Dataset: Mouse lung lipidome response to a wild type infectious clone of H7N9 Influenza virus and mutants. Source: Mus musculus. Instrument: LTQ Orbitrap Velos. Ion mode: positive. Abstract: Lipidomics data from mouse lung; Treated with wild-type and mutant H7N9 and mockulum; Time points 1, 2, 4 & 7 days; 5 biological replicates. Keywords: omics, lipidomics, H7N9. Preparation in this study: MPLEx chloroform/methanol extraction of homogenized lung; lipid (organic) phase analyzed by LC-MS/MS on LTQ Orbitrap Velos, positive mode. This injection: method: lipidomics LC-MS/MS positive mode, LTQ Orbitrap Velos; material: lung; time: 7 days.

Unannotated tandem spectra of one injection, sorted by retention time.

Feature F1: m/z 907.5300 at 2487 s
# mz|Relative
282.989|0.18
601.583|0.03
602.577|0.14
625.546|0.09
647.548|1.00
648.407|0.02
665.678|0.03

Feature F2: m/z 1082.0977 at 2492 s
# mz|Relative
448.129|0.02
573.139|0.17
601.127|0.45
625.478|0.03
793.831|0.03
919.773|0.03
938.776|0.02
968.263|0.03
994.573|0.03
1021.844|0.02
1023.748|0.02
1064.452|0.20
1065.115|1.00
1082.083|0.05

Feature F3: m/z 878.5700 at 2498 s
# mz|Relative
287.074|0.28
550.191|0.24
577.570|0.20
618.587|0.24
693.511|0.46
791.587|1.00
792.856|0.20
793.640|0.18
804.116|0.18
816.046|0.18
833.850|0.22
846.422|0.35
860.609|0.98
861.434|0.32

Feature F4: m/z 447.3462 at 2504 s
# mz|Relative
85.095|0.24
99.089|0.20
141.068|0.96
148.967|0.04
166.996|0.02
287.298|0.02
289.089|1.00
307.148|0.63

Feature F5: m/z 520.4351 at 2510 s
# mz|Relative
197.151|0.07
307.285|0.07
388.395|0.13
390.277|0.16
415.350|0.10
417.443|0.08
421.383|0.13
439.280|0.14
447.488|0.29
462.452|0.13
475.323|1.00
502.227|0.57
503.383|0.29
504.217|0.13

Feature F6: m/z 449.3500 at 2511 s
# mz|Relative
99.098|0.31
100.079|0.16
141.102|0.89
142.100|0.72
143.051|0.24
148.973|0.08
289.177|0.32
290.178|1.00
291.151|0.95
307.187|0.12
308.176|0.59
309.177|0.52
313.273|0.14
431.266|0.11

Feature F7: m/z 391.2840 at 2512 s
# mz|Relative
113.084|0.35
148.962|1.00
167.014|0.24
261.148|0.18
279.145|0.98
373.297|0.05

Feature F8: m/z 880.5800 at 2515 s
# mz|Relative
258.064|0.08
287.052|0.04
575.542|1.00
621.619|0.03
623.486|0.17
624.248|0.04
695.594|0.10
759.638|0.03
779.614|0.05
793.602|0.18
794.484|0.03
822.730|0.03
835.605|0.03
862.653|0.05

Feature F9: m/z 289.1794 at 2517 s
# mz|Relative
106.138|0.56
171.014|0.15
177.149|0.14
219.208|0.13
225.084|0.26
226.153|0.16
229.105|0.74
231.169|0.49
243.284|0.18
244.032|0.62
247.931|0.16
261.273|0.20
271.227|1.00
272.162|0.81

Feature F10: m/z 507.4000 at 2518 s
# mz|Relative
155.117|0.17
156.146|0.07
308.225|0.07
419.455|0.07
444.245|0.09
447.212|0.09
448.403|0.24
449.354|0.09
461.489|0.10
462.344|0.86
471.561|0.10
489.425|1.00
490.430|0.21
491.223|0.06

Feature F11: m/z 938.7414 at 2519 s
# mz|Relative
589.604|0.30
665.623|0.37
675.550|0.33
696.651|0.90
697.643|0.32
792.778|0.60
793.621|0.57
835.580|0.35
846.550|0.30
875.764|0.37
893.783|0.60
902.915|0.39
920.758|1.00
921.514|0.85

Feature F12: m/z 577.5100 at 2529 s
# mz|Relative
163.024|0.04
238.212|0.04
239.129|0.07
240.162|0.11
241.232|0.04
263.158|0.11
264.148|0.15
265.186|0.11
266.194|0.04
319.273|0.10
320.202|0.17
321.180|0.11
503.520|0.04
577.507|1.00

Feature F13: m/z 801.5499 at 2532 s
# mz|Relative
183.942|0.10
203.056|0.06
219.107|1.00
521.240|0.02
560.310|0.03
616.597|0.03
629.447|0.04
647.587|0.03
671.357|0.02
727.508|0.03
728.437|0.11
782.421|0.04
783.614|0.26
784.511|0.43

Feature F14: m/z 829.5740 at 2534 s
# mz|Relative
184.074|0.23
219.112|1.00
231.006|0.24
363.210|0.12
525.301|0.30
599.667|0.17
644.612|0.20
675.559|0.12
688.520|0.13
741.590|0.09
742.623|0.15
769.679|0.28
810.749|0.15
811.652|0.60

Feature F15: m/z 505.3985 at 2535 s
# mz|Relative
141.140|0.23
157.085|0.14
281.067|0.28
283.035|0.67
381.025|0.17
382.276|0.33
416.253|0.22
442.336|0.12
447.231|0.24
459.558|0.17
460.296|0.80
486.036|0.11
487.448|1.00
488.505|0.23

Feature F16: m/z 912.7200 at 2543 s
# mz|Relative
623.723|0.10
624.546|0.08
649.518|1.00
652.613|0.52
792.527|0.20
802.735|0.10
825.621|0.16
839.622|0.09
849.467|0.20
853.613|0.09
854.955|0.14
869.501|0.13
876.635|0.16
894.726|0.43

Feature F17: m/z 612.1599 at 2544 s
# mz|Relative
149.045|0.25
221.084|0.29
223.064|0.32
225.043|0.17
239.094|0.11
281.051|0.40
285.010|0.34
287.006|0.16
299.062|0.46
301.059|0.12
355.069|1.00
356.071|0.34
357.068|0.91
402.981|0.19

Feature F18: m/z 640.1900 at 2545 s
# mz|Relative
100.113|0.03
223.063|0.30
225.044|0.03
281.051|0.36
285.009|0.03
297.083|0.20
299.062|0.45
341.307|0.03
355.070|1.00
371.102|0.04
467.448|0.02
515.451|0.03
571.433|0.02

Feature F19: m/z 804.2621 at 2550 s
# mz|Relative
93.105|0.05
184.073|1.00
185.076|0.12
185.801|0.05
205.116|0.05
223.063|0.11
244.120|0.06
299.063|0.08
334.883|0.05
355.069|0.28
359.027|0.14
388.433|0.05
447.339|0.09
558.402|0.06

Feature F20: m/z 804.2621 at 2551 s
# mz|Relative
184.105|0.05
207.045|0.07
267.021|0.06
281.002|0.49
297.017|0.15
341.067|0.13
355.062|0.43
371.074|0.57
389.064|0.07
429.056|0.56
445.072|0.48
503.138|1.00
519.144|0.25
741.143|0.74

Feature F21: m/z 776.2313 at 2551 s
# mz|Relative
149.045|0.09
184.073|1.00
185.077|0.05
223.063|0.17
281.050|0.20
285.009|0.16
299.061|0.18
320.711|0.05
341.018|0.16
355.069|0.73
359.028|0.32
453.058|0.05
489.866|0.05
574.217|0.05

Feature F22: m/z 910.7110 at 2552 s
# mz|Relative
283.045|0.26
594.617|0.23
623.748|0.22
649.624|0.34
666.483|0.26
686.385|0.26
725.699|0.57
791.713|0.31
823.698|0.23
850.363|0.26
851.582|0.23
874.392|0.21
892.673|1.00
893.635|0.53

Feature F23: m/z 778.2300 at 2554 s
# mz|Relative
280.958|0.13
355.026|0.08
357.098|0.08
371.048|0.14
373.057|0.11
429.063|0.08
431.079|0.16
445.125|0.08
503.187|0.13
504.153|0.14
505.114|0.35
521.144|0.08
742.065|0.11
743.163|1.00

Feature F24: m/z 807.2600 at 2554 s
# mz|Relative
281.128|0.32
283.035|0.31
358.076|0.24
372.104|0.24
373.188|0.28
430.137|0.24
431.168|0.33
432.094|0.30
446.212|0.26
447.190|0.32
504.184|0.41
505.112|0.61
506.167|0.73
744.140|1.00

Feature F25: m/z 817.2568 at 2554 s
# mz|Relative
599.558|0.20
600.561|1.00
601.506|0.49
633.572|0.08
645.566|0.03
646.578|0.02
772.416|0.02

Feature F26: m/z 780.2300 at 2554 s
# mz|Relative
184.063|0.08
283.053|0.06
357.085|0.07
373.162|0.11
431.129|0.11
433.121|0.06
446.172|0.06
447.139|0.08
504.199|0.07
505.134|0.13
506.117|0.11
507.167|0.17
743.808|0.08
745.144|1.00

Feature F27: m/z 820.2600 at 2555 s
# mz|Relative
124.065|0.02
127.005|0.02
159.120|0.02
184.073|0.47
195.003|1.00
196.007|0.04
492.362|0.02
544.810|0.03
625.518|0.10
626.528|0.04
647.497|0.07
648.502|0.05

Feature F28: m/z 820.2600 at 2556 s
# mz|Relative
183.995|0.05
195.036|0.13
600.630|0.04
601.563|0.03
602.649|0.08
625.635|0.15
626.569|0.06
635.698|0.04
647.552|1.00
648.544|0.43
649.431|0.04
665.514|0.03
801.557|0.03
802.655|0.09

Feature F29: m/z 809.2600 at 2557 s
# mz|Relative
184.109|0.19
283.030|0.15
357.121|0.16
358.046|0.22
432.193|0.21
433.166|0.19
448.254|0.19
505.178|0.21
506.121|0.29
507.229|0.39
508.190|0.20
623.530|0.51
624.557|1.00
746.223|0.54

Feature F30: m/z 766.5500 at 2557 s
# mz|Relative
95.085|0.05
103.054|0.04
183.822|0.03
184.073|1.00
189.081|0.04
282.689|0.04
317.372|0.05
350.769|0.04
549.487|0.84
625.513|0.05
748.379|0.04

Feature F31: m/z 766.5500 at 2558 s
# mz|Relative
183.966|0.08
382.270|0.03
493.428|0.03
549.520|1.00
581.632|0.03
625.629|0.21
668.671|0.02
703.736|0.04
707.668|0.02
721.404|0.03
748.756|0.13
749.490|0.08

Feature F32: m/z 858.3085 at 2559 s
# mz|Relative
283.014|0.12
503.336|0.04
575.584|0.04
597.464|0.04
622.393|0.05
651.691|0.06
655.509|0.05
672.580|0.04
673.537|1.00
691.767|0.04
760.656|0.04
770.598|0.12
771.554|0.29
840.612|0.17

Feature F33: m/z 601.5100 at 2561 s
# mz|Relative
161.102|0.04
203.169|0.04
204.123|0.05
263.243|0.11
265.223|0.18
270.196|0.06
313.270|0.49
314.256|1.00
315.278|0.52
319.251|0.16
321.297|0.04
345.363|0.06
527.614|0.07
583.504|0.05

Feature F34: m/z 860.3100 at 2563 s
# mz|Relative
207.991|0.06
525.537|0.04
599.642|0.10
600.635|0.19
652.838|0.05
674.659|0.07
675.642|1.00
762.808|0.09
772.879|0.05
773.620|0.04
800.975|0.05
802.676|0.27
841.940|0.07
842.773|0.16

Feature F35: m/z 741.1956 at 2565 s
# mz|Relative
184.020|1.00
556.567|0.22
600.610|0.40
617.513|0.26
643.688|0.52
659.584|0.17
677.633|0.33
681.655|0.82
682.586|0.46
690.893|0.24
706.104|0.26
723.053|0.71
723.753|0.70
724.625|0.62

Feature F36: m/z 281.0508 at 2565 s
# mz|Relative
265.020|0.14
267.000|0.03
281.052|1.00

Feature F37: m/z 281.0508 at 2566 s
# mz|Relative
123.114|0.04
165.108|0.09
205.221|0.08
207.142|0.07
209.116|0.05
219.186|0.04
221.186|0.29
223.254|0.05
239.943|0.04
245.237|0.18
253.097|0.13
263.138|1.00
264.248|0.07
265.111|0.04

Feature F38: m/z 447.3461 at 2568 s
# mz|Relative
85.088|0.15
99.105|0.15
141.014|0.63
148.941|0.03
289.052|1.00
307.113|0.20

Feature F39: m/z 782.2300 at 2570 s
# mz|Relative
184.005|0.02
507.122|0.01
746.503|0.01
747.213|0.03
782.226|1.00

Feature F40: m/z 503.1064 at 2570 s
# mz|Relative
147.066|0.09
149.045|1.00
167.055|0.20
221.084|0.19
239.095|0.09
265.019|0.02
281.051|0.57
299.062|0.71
324.984|0.03
326.965|0.13
341.017|0.09
344.976|0.42
359.028|0.12
415.037|0.09

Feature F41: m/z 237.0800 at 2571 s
# mz|Relative
116.968|0.58
134.979|0.09
152.989|0.02
195.036|1.00
237.083|0.14

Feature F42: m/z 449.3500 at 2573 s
# mz|Relative
85.066|0.18
99.120|0.18
100.082|0.11
141.088|0.74
142.100|0.50
143.070|0.16
289.189|0.36
290.175|0.82
291.160|1.00
308.215|0.20
309.205|0.20
313.240|0.07
431.390|0.05
433.206|0.06

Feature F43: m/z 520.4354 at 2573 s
# mz|Relative
122.953|0.10
155.066|0.14
169.039|0.12
281.091|0.20
282.020|0.44
415.136|0.09
457.369|0.31
475.402|0.67
485.316|0.09
501.547|0.12
502.451|0.68
503.349|0.70
504.105|1.00
520.428|0.13

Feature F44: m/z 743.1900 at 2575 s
# mz|Relative
184.144|0.16
195.156|0.17
382.295|1.00
383.282|0.72
478.659|0.16
571.535|0.18
589.847|0.17
600.688|0.12
601.680|0.38
602.671|0.80
683.601|0.16
724.766|0.21
725.695|0.60
726.648|0.14

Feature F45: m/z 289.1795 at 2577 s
# mz|Relative
106.089|0.13
107.072|0.21
151.182|0.15
153.105|0.10
171.117|0.16
197.245|0.09
226.084|0.19
229.111|0.21
231.156|0.16
243.270|0.22
247.153|0.23
261.217|0.10
271.186|1.00
272.274|0.34

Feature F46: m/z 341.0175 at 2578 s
# mz|Relative
91.057|0.01
324.987|0.45
341.018|1.00

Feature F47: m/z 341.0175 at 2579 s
# mz|Relative
123.107|0.02
267.233|0.02
281.235|0.05
285.318|0.03
295.140|0.04
299.220|0.02
304.308|0.02
305.252|0.02
322.319|0.08
323.159|0.13
324.922|1.00
325.919|0.09
326.936|0.02

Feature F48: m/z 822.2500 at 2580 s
# mz|Relative
183.956|0.26
194.916|0.11
371.106|0.19
459.344|0.12
483.368|0.11
575.605|0.43
637.616|0.27
647.535|0.20
648.772|0.19
649.581|0.76
650.544|0.28
803.578|0.27
804.582|1.00
805.513|0.10

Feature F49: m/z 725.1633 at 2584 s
# mz|Relative
364.217|0.22
396.305|0.25
542.535|0.21
599.528|0.45
605.681|0.22
626.827|0.22
627.581|1.00
661.612|0.31
665.587|0.54
666.559|0.95
680.340|0.35
706.761|0.36
707.596|0.54
708.498|0.42

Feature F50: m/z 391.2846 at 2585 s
# mz|Relative
113.093|0.36
148.968|0.99
167.057|0.19
260.235|0.03
261.127|0.22
279.136|1.00
373.271|0.07

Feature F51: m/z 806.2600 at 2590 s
# mz|Relative
280.975|0.48
355.063|0.44
371.094|0.51
429.178|0.38
430.099|0.37
431.126|0.64
445.054|0.28
446.150|0.37
447.085|0.43
503.107|0.38
504.120|0.40
505.156|1.00
742.533|0.33
743.278|0.78

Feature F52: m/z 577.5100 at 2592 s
# mz|Relative
163.109|0.21
175.197|0.21
239.192|0.51
240.191|0.38
241.267|0.31
246.268|0.30
263.200|0.53
264.222|0.78
265.189|0.68
319.221|0.49
320.233|1.00
321.318|0.73
503.486|0.48
559.523|0.30

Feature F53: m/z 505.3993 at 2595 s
# mz|Relative
221.057|0.08
223.084|0.07
281.008|0.60
282.047|0.28
282.956|1.00
299.023|0.08
343.076|0.21
415.020|0.07
417.054|0.28
445.402|0.06
460.396|0.32
487.425|0.15
488.817|0.26
505.403|0.08

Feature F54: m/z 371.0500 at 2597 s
# mz|Relative
116.968|0.19
118.984|0.02
159.015|0.03
192.897|0.02
195.036|1.00
266.999|0.02
268.949|0.09
285.009|0.10
310.997|0.09
329.007|0.08
353.043|0.03
355.069|0.08
371.054|0.03

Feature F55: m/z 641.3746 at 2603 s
# mz|Relative
194.954|1.00
282.068|0.04
456.463|0.05
469.453|0.04
511.452|0.05
543.441|0.04
565.495|0.07
577.635|0.05
578.493|0.09
581.381|0.08
583.381|0.09
596.257|0.14
623.416|0.19
624.634|0.07

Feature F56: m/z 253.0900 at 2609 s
# mz|Relative
111.112|0.04
123.084|0.04
151.029|0.06
164.995|0.06
168.997|0.05
193.000|0.11
195.024|0.74
197.085|0.10
207.141|0.10
209.941|0.04
210.995|0.77
217.192|0.21
235.131|1.00
236.180|0.10

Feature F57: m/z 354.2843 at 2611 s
# mz|Relative
103.047|1.00
175.028|0.65
266.926|0.21
309.224|0.04
336.385|0.09
337.187|0.33
339.064|0.02

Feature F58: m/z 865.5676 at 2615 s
# mz|Relative
549.463|0.17
577.692|0.18
579.941|0.29
602.572|0.65
680.684|1.00
778.609|0.28
791.596|0.27
802.340|0.58
805.630|0.17
806.730|0.26
807.457|0.36
822.419|0.16
847.619|0.41
848.564|0.44

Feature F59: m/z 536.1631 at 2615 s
# mz|Relative
147.066|0.07
149.045|0.76
167.055|0.15
221.084|0.13
223.063|0.09
225.043|0.09
239.095|0.06
281.051|0.86
299.062|1.00
326.966|0.12
341.018|0.09
344.976|0.37
359.028|0.12
415.037|0.15

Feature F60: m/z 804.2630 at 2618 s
# mz|Relative
120.021|0.07
184.073|1.00
221.223|0.06
299.061|0.09
315.813|0.06
331.905|0.07
341.019|0.11
355.069|0.32
359.027|0.13
409.985|0.07
429.088|0.08
572.126|0.07
611.368|0.08
673.748|0.07

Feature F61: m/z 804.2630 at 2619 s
# mz|Relative
223.042|0.06
266.919|0.08
281.047|0.46
297.035|0.14
341.004|0.13
355.031|0.43
371.077|0.54
389.094|0.07
429.087|0.64
445.153|0.57
503.087|1.00
519.189|0.26
619.547|0.06
741.148|0.66

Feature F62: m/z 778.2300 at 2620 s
# mz|Relative
184.013|0.36
281.093|0.07
355.123|0.09
371.141|0.11
373.058|0.11
429.123|0.10
431.191|0.12
445.187|0.08
446.183|0.05
447.193|0.17
503.236|0.09
504.161|0.08
505.129|0.25
743.069|1.00

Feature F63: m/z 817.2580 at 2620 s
# mz|Relative
184.073|0.55
195.003|0.07
198.974|1.00
216.985|0.09
296.253|0.03
383.985|0.04
513.263|0.06
515.258|0.04
535.243|0.06
545.531|0.04
559.423|0.03
615.964|0.03
695.017|0.03
806.220|0.04

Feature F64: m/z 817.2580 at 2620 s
# mz|Relative
184.005|0.31
198.962|1.00
513.324|0.17
535.365|0.27
599.584|0.65
600.535|0.84
630.578|0.15
631.718|0.49
632.663|0.74
641.684|0.19
645.503|0.61
757.475|0.13
798.508|0.30
799.673|0.35

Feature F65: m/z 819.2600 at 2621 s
# mz|Relative
194.945|0.04
575.585|0.48
601.586|1.00
602.582|0.97
625.614|0.05
634.722|0.06
647.572|0.64
648.319|0.03

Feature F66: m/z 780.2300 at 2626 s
# mz|Relative
125.000|0.02
184.073|1.00
185.077|0.15
186.077|0.04

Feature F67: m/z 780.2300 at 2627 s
# mz|Relative
184.020|1.00
184.979|0.16
373.209|0.11
431.196|0.12
447.251|0.09
505.155|0.12
506.275|0.12
507.219|0.15
563.596|0.69
639.646|0.10
735.683|0.16
745.233|0.71
761.856|0.10
762.704|0.14

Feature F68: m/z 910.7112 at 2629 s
# mz|Relative
283.028|0.41
284.020|0.19
628.657|0.15
649.574|0.13
650.595|1.00
651.628|0.28
725.745|0.41
791.505|0.17
823.594|0.26
850.506|0.27
852.552|0.25
874.607|0.13
892.541|0.29
893.573|0.25

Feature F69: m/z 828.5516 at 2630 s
# mz|Relative
183.998|1.00
184.927|0.03
385.330|0.10
444.367|0.24
629.707|0.02
633.691|0.02
643.620|0.15
670.532|0.03
741.609|0.12
767.880|0.02
769.621|0.04
792.614|0.02
809.847|0.03
810.650|0.26

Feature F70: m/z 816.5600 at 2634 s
# mz|Relative
184.027|0.07
198.902|0.19
535.294|0.04
599.559|0.42
624.547|0.05
629.641|0.06
630.579|0.07
631.607|1.00
632.745|0.03
645.571|0.06
663.597|0.04
757.542|0.02
798.643|0.07
799.517|0.04

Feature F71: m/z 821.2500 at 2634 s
# mz|Relative
221.930|0.85
339.271|0.53
340.274|0.23
575.624|0.23
576.515|0.85
577.603|0.41
602.619|0.29
603.547|0.73
604.611|0.34
621.542|0.37
648.529|1.00
649.538|0.36
719.549|0.30
803.630|0.30

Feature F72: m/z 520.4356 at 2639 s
# mz|Relative
155.136|0.09
183.847|0.13
390.353|0.08
418.835|0.08
439.184|0.10
447.401|0.18
457.328|0.17
460.404|0.09
475.273|1.00
476.271|0.08
501.539|0.18
502.450|0.54
503.277|0.44
504.150|0.11

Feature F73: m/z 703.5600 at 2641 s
# mz|Relative
183.976|1.00
184.946|0.32
185.947|0.12
685.634|0.18

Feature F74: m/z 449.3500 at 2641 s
# mz|Relative
85.100|0.22
86.069|0.09
99.127|0.17
100.132|0.07
141.103|0.67
142.111|0.50
143.080|0.13
148.968|0.05
289.226|0.39
290.156|0.88
291.180|1.00
308.171|0.15
309.202|0.22
431.411|0.09

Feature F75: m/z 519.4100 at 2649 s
# mz|Relative
281.091|0.14
414.905|0.07
443.419|0.05
456.351|0.08
457.434|0.04
459.393|0.13
460.491|0.09
461.419|0.12
474.342|0.30
500.528|0.42
501.538|1.00
502.486|0.18
503.241|0.24
503.965|0.05

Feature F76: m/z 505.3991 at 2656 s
# mz|Relative
222.933|0.09
264.283|0.08
269.125|0.08
280.969|0.22
283.164|0.38
417.127|0.09
419.188|0.09
441.434|0.08
447.011|0.07
459.412|0.13
460.365|1.00
487.346|0.40
488.268|0.10
489.054|0.15

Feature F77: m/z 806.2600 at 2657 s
# mz|Relative
184.031|0.50
281.042|0.45
355.017|0.51
357.019|0.50
371.095|0.43
373.172|0.53
431.077|0.41
447.181|0.38
505.169|1.00
621.650|0.53
724.582|0.69
743.202|0.92
787.616|0.48
788.573|0.51

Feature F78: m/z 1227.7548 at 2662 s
# mz|Relative
335.942|0.29
459.193|0.15
521.701|0.21
657.541|0.28
735.641|0.38
793.581|0.22
834.909|0.19
936.501|0.19
1071.772|0.14
1086.350|0.25
1091.551|0.28
1168.229|0.68
1182.237|0.17
1209.593|1.00

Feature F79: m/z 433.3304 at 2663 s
# mz|Relative
85.119|0.25
99.106|0.14
127.042|0.57
140.991|0.61
148.993|0.21
275.061|0.88
289.017|1.00
293.075|0.28
307.193|0.22
320.904|0.45
322.878|0.38
345.116|0.08
370.250|0.06
415.386|0.17

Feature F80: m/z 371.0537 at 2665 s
# mz|Relative
129.109|0.11
147.002|0.08
195.007|0.24
203.142|0.03
241.191|0.10
259.138|0.40
269.070|0.04
294.970|0.12
311.104|0.09
325.340|0.05
329.021|1.00
329.960|0.04
353.135|0.25
355.110|0.71

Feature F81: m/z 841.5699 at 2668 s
# mz|Relative
184.024|0.02
262.254|0.02
518.461|0.03
625.564|0.44
655.643|0.05
656.540|0.08
657.601|1.00
723.596|0.10
724.557|0.03
757.656|0.03
782.403|0.02
824.600|0.07

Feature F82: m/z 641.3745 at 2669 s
# mz|Relative
111.092|0.22
124.938|1.00
142.947|0.34
160.148|0.24
184.881|0.23
195.037|0.47
204.868|0.21
277.830|0.28
343.249|0.24
356.343|0.23
422.707|0.22
424.221|0.24
540.478|0.32
540.872|0.24

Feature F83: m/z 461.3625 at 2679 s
# mz|Relative
83.110|0.15
97.132|0.04
99.060|0.54
141.035|1.00
148.971|0.11
155.113|0.52
167.008|0.09
289.058|0.99
289.821|0.03
303.099|0.83
307.180|0.89
308.037|0.03
321.200|0.92
443.337|0.08

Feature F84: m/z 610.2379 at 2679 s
# mz|Relative
104.107|0.50
105.110|0.09
149.045|0.19
184.073|1.00
185.077|0.19
221.084|0.26
239.095|0.11
281.051|0.13
285.010|0.26
299.062|0.17
355.070|0.92
400.985|0.10
415.037|0.08
591.459|0.09

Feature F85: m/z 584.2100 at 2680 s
# mz|Relative
237.079|1.00
238.080|0.31
239.076|0.55
311.098|0.05
312.098|0.02
313.095|0.07

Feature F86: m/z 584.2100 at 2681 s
# mz|Relative
237.084|0.18
238.076|0.07
239.064|0.12
311.201|0.02
313.097|0.02
373.074|0.06
534.368|0.08
535.210|1.00

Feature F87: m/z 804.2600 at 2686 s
# mz|Relative
184.018|1.00
281.022|0.16
297.067|0.08
341.000|0.05
355.080|0.18
371.086|0.21
429.094|0.21
445.129|0.22
503.060|0.39
519.115|0.17
619.547|0.15
663.569|0.08
741.089|0.22
786.635|0.10

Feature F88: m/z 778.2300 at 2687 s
# mz|Relative
184.038|1.00
361.387|0.13
418.293|0.22
429.165|0.04
430.235|0.03
447.197|0.04
503.220|0.04
504.331|0.03
505.163|0.08
718.394|0.06
742.655|0.09
743.339|0.28
759.681|0.03
760.657|0.19

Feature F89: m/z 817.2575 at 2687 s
# mz|Relative
95.086|0.07
109.102|0.05
121.100|0.04
124.999|0.04
176.992|0.04
184.073|1.00
185.077|0.05
195.002|0.06
198.974|0.73
216.984|0.06
347.948|0.04
407.260|0.05
441.444|0.04
601.521|0.12

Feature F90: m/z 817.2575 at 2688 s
# mz|Relative
183.944|0.06
198.983|0.03
463.322|0.02
600.672|0.02
601.550|1.00
632.664|0.04
633.641|0.35
645.563|0.05
677.699|0.03
689.419|0.03
775.514|0.02
799.750|0.04
800.634|0.06
801.493|0.02

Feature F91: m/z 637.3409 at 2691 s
# mz|Relative
281.129|0.03
311.131|0.05
319.033|0.02
337.218|0.04
353.203|0.07
367.225|0.13
375.116|0.41
385.216|0.05
417.193|0.04
431.196|1.00
432.196|0.06
581.293|0.10
